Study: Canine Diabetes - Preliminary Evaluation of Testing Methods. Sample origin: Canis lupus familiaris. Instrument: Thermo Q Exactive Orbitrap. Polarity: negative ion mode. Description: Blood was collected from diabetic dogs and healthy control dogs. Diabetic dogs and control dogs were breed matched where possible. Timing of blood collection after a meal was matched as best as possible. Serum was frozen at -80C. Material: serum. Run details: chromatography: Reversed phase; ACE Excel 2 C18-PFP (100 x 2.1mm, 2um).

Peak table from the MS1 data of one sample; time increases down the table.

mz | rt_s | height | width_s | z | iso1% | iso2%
219.0775 | 414 | 6.2e4 | 4 | - | - | -
270.9894 | 414 | 6.0e4 | 4 | - | - | -
127.0402 | 415 | 1.1e5 | 4 | - | - | -
201.9942 | 415 | 4.2e4 | 4 | - | - | -
91.0297 | 415 | 3.2e4 | 100 | - | - | -
125.0357 | 416 | 1.9e5 | 104 | - | - | -
166.0622 | 416 | 4.3e4 | 91 | - | - | -
139.0514 | 416 | 3.7e4 | 86 | - | - | -
176.0388 | 417 | 2.2e5 | 4 | - | - | -
121.0296 | 417 | 1.9e5 | 4 | - | - | -
190.0510 | 417 | 1.4e5 | 4 | - | - | -
192.0336 | 417 | 4.9e4 | 4 | - | - | -
96.9693 | 417 | 4.2e5 | 355 | - | - | -
108.0202 | 417 | 1.1e5 | 70 | - | - | -
127.0514 | 417 | 8.9e4 | 100 | - | - | -
119.0251 | 417 | 4.2e4 | 90 | - | - | -
189.0772 | 417 | 3.5e4 | 4 | - | - | -
229.1192 | 418 | 4.4e5 | 3 | - | - | -
116.0353 | 418 | 1.2e5 | 124 | - | - | -
174.0561 | 418 | 7.2e4 | 3 | - | - | -
126.0310 | 418 | 5.7e4 | 108 | - | - | -
278.0706 | 418 | 4.0e4 | 4 | - | - | -
226.0699 | 420 | 4.6e4 | 3 | - | - | -
92.0067 | 422 | 1.5e5 | 15 | - | - | -
176.9608 | 422 | 4.9e4 | 80 | - | - | -
167.0326 | 422 | 1.5e5 | 4 | - | - | -
213.0381 | 422 | 7.6e4 | 4 | - | - | -
121.0408 | 422 | 5.1e4 | 93 | - | - | -
155.0462 | 423 | 7.0e4 | 94 | - | - | -
124.0278 | 423 | 3.9e4 | 80 | - | - | -
180.0667 | 424 | 7.9e4 | 3 | - | - | -
134.0361 | 424 | 6.2e4 | 103 | - | - | -
276.0489 | 425 | 1.8e5 | 4 | - | - | -
122.0362 | 425 | 1.5e5 | 97 | - | - | -
230.0428 | 425 | 4.3e4 | 4 | - | - | -
74.0241 | 425 | 3.5e4 | 5 | - | - | -
88.9658 | 426 | 5.0e4 | 17 | - | - | -
94.9247 | 426 | 3.8e4 | 62 | - | - | -
227.1038 | 427 | 1.2e5 | 4 | - | - | -
229.9764 | 427 | 1.1e5 | 4 | - | - | -
162.0232 | 427 | 9.7e4 | 4 | - | - | -
184.0615 | 427 | 5.5e4 | 4 | - | - | -
232.9761 | 428 | 3.6e5 | 4 | 1 | 7 | -
284.0347 | 428 | 2.4e5 | 4 | - | - | -
165.0227 | 428 | 1.9e5 | 5 | 1 | 14 | -
130.0874 | 428 | 5.5e4 | 5 | - | - | -
129.9758 | 428 | 3.2e4 | 30 | - | - | -
176.0750 | 429 | 2.5e5 | 3 | 1 | 12 | -
245.1142 | 429 | 1.3e5 | 3 | - | - | -
218.9968 | 429 | 7.0e4 | 5 | - | - | -
119.9470 | 429 | 4.5e4 | 29 | - | - | -
89.0104 | 429 | 4.0e4 | 19 | - | - | -
95.0247 | 429 | 6.7e4 | 101 | - | - | -
203.0020 | 430 | 2.9e5 | 4 | 1 | 8 | -
165.0304 | 430 | 5.9e4 | 4 | - | - | -
125.0243 | 430 | 5.2e4 | 4 | - | - | -
230.9557 | 430 | 4.2e4 | 61 | - | - | -
109.0407 | 431 | 1.7e5 | 109 | - | - | -
302.0679 | 431 | 1.3e5 | 3 | - | - | -
231.0874 | 431 | 3.1e4 | 3 | - | - | -
233.0124 | 432 | 2.5e5 | 5 | 1 | 9 | -
199.0614 | 432 | 9.3e4 | 3 | - | - | -
201.0770 | 432 | 3.8e4 | 12 | - | - | -
278.0703 | 432 | 3.8e4 | 5 | - | - | -
136.0517 | 433 | 1.1e5 | 97 | - | - | -
124.0517 | 433 | 7.1e4 | 103 | - | - | -
136.9098 | 433 | 3.5e4 | 77 | - | - | -
219.0874 | 434 | 2.9e5 | 3 | - | - | -
285.0051 | 434 | 2.5e5 | 3 | - | - | -
157.0507 | 434 | 1.1e5 | 3 | - | - | -
175.0249 | 434 | 5.7e4 | 3 | - | - | -
137.0242 | 434 | 4.9e4 | 3 | - | - | -
189.0772 | 434 | 4.7e4 | 4 | - | - | -
141.0558 | 434 | 4.4e4 | 3 | - | - | -
261.0074 | 435 | 2.1e5 | 4 | - | - | -
249.0802 | 435 | 4.2e4 | 7 | - | - | -
193.0354 | 435 | 3.7e4 | 4 | - | - | -
316.9474 | 435 | 3.1e4 | 33 | - | - | -
232.9761 | 435 | 1.7e5 | 5 | - | - | -
144.0667 | 435 | 6.3e4 | 4 | - | - | -
227.9972 | 435 | 5.4e4 | 3 | - | - | -
170.9443 | 435 | 4.3e4 | 58 | - | - | -
215.9971 | 435 | 3.9e4 | 3 | - | - | -
190.0544 | 436 | 3.1e5 | 4 | 1 | 14 | -
230.9967 | 436 | 8.2e4 | 4 | - | - | -
171.0122 | 436 | 7.4e4 | 4 | - | - | -
153.0193 | 436 | 6.9e4 | 4 | - | - | -
206.0479 | 436 | 3.7e4 | 6 | - | - | -
82.0294 | 436 | 3.5e4 | 55 | - | - | -
130.0874 | 438 | 9.5e4 | 3 | - | - | -
327.0291 | 438 | 5.0e4 | 5 | - | - | -
164.9273 | 439 | 4.4e5 | 78 | - | - | -
99.0449 | 439 | 2.9e5 | 3 | - | - | -
136.8629 | 439 | 1.9e5 | 24 | - | - | -
123.9021 | 439 | 1.4e5 | 18 | - | - | -
143.0350 | 439 | 1.4e5 | 3 | - | - | -
143.0713 | 439 | 1.2e5 | 3 | - | - | -
187.0612 | 439 | 1.2e5 | 4 | - | - | -
125.9000 | 439 | 8.3e4 | 14 | - | - | -
154.8986 | 439 | 3.8e4 | 57 | - | - | -
